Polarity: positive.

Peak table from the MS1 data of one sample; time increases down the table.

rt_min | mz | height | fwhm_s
0.08 | 380.833 | 6.0e1 | 5
0.14 | 381.835 | 4.6e1 | 33
0.14 | 159.966 | 4.4e1 | 10
0.15 | 281.051 | 4.5e1 | 6
0.17 | 382.832 | 6.9e1 | 3
0.17 | 185.986 | 4.6e1 | 3
0.18 | 380.837 | 6.8e1 | 11
0.18 | 142.961 | 4.5e1 | 7
0.20 | 297.075 | 7.8e1 | 5
0.21 | 117.959 | 9.1e1 | 30
0.22 | 149.932 | 6.4e1 | 16
0.26 | 147.941 | 9.0e1 | 8
0.26 | 297.079 | 7.3e1 | 5
0.28 | 384.834 | 6.7e1 | 32
0.28 | 281.048 | 5.4e1 | 8
0.28 | 385.836 | 5.0e1 | 15
0.30 | 382.835 | 7.3e1 | 19
0.30 | 116.953 | 5.7e1 | 38
0.30 | 125.965 | 6.1e1 | 35
0.34 | 383.835 | 5.9e1 | 10
0.36 | 142.960 | 4.4e1 | 13
0.39 | 341.811 | 4.3e1 | 5
0.40 | 380.835 | 6.0e1 | 17
0.40 | 188.973 | 4.4e1 | 13
0.41 | 114.957 | 1.2e2 | 39
0.41 | 281.045 | 5.6e1 | 16
0.43 | 386.836 | 5.1e1 | 13
0.45 | 185.984 | 4.3e1 | 13
0.47 | 137.964 | 4.7e1 | 7
0.47 | 149.934 | 6.2e1 | 22
0.47 | 137.962 | 5.1e1 | 12
0.49 | 385.833 | 4.3e1 | 5
0.50 | 140.949 | 6.0e1 | 11
0.51 | 281.049 | 5.6e1 | 16
0.53 | 297.078 | 8.4e1 | 20
0.58 | 381.837 | 4.4e1 | 7
0.59 | 386.833 | 5.6e1 | 10
0.59 | 185.984 | 4.4e1 | 7
0.61 | 147.953 | 4.6e1 | 4
0.62 | 382.832 | 6.1e1 | 6
0.65 | 380.841 | 5.8e1 | 3
0.65 | 385.837 | 5.2e1 | 9
0.65 | 386.842 | 5.0e1 | 5
0.70 | 302.892 | 6.5e1 | 3
0.70 | 130.021 | 5.5e1 | 3
0.71 | 800.766 | 7.4e1 | 3
0.71 | 418.872 | 7.2e1 | 4
0.71 | 270.945 | 4.5e1 | 4
0.72 | 432.846 | 1.1e2 | 4
0.72 | 170.065 | 8.5e1 | 5
0.72 | 747.769 | 6.6e1 | 4
0.72 | 627.831 | 5.8e1 | 3
0.72 | 667.790 | 5.3e1 | 3
0.72 | 145.015 | 5.2e1 | 3
0.73 | 202.967 | 1.7e2 | 4
0.73 | 201.970 | 1.6e2 | 5
0.73 | 432.854 | 1.2e2 | 5
0.73 | 512.879 | 9.8e1 | 5
0.73 | 402.891 | 9.4e1 | 5
0.73 | 598.832 | 8.3e1 | 4
0.73 | 383.918 | 7.9e1 | 5
0.73 | 848.734 | 7.2e1 | 3
0.73 | 600.834 | 7.0e1 | 3
0.73 | 732.779 | 6.7e1 | 4
0.73 | 268.941 | 6.7e1 | 3
0.73 | 868.730 | 6.1e1 | 3
0.73 | 903.729 | 6.0e1 | 3
0.73 | 733.771 | 5.1e1 | 4
0.73 | 740.769 | 5.1e1 | 4
0.73 | 797.746 | 4.8e1 | 4
0.73 | 796.744 | 4.3e1 | 3
0.74 | 560.831 | 1.4e2 | 3
0.74 | 382.919 | 1.4e2 | 5
0.74 | 576.818 | 1.2e2 | 4
0.74 | 644.828 | 1.2e2 | 4
0.74 | 655.844 | 1.2e2 | 4
0.74 | 816.759 | 1.0e2 | 3
0.74 | 514.872 | 1.0e2 | 4
0.74 | 788.762 | 1.0e2 | 3
0.74 | 427.891 | 9.9e1 | 2
0.74 | 284.919 | 9.2e1 | 5
0.74 | 645.812 | 9.2e1 | 2
0.74 | 646.809 | 9.0e1 | 4
0.74 | 476.840 | 9.0e1 | 4
0.74 | 130.965 | 8.8e1 | 9
0.74 | 608.815 | 8.7e1 | 4
0.74 | 616.819 | 8.3e1 | 4
0.74 | 446.854 | 8.3e1 | 4
0.74 | 773.779 | 8.1e1 | 2
0.74 | 478.820 | 7.9e1 | 4
0.74 | 803.757 | 7.7e1 | 4
0.74 | 632.801 | 7.6e1 | 4
0.74 | 541.863 | 6.9e1 | 2
0.74 | 902.745 | 6.7e1 | 3
0.74 | 615.818 | 6.7e1 | 4
0.74 | 934.716 | 6.5e1 | 3
0.74 | 126.992 | 6.5e1 | 5
0.74 | 110.678 | 6.3e1 | 4
0.74 | 762.772 | 6.3e1 | 3
0.74 | 918.728 | 6.1e1 | 3
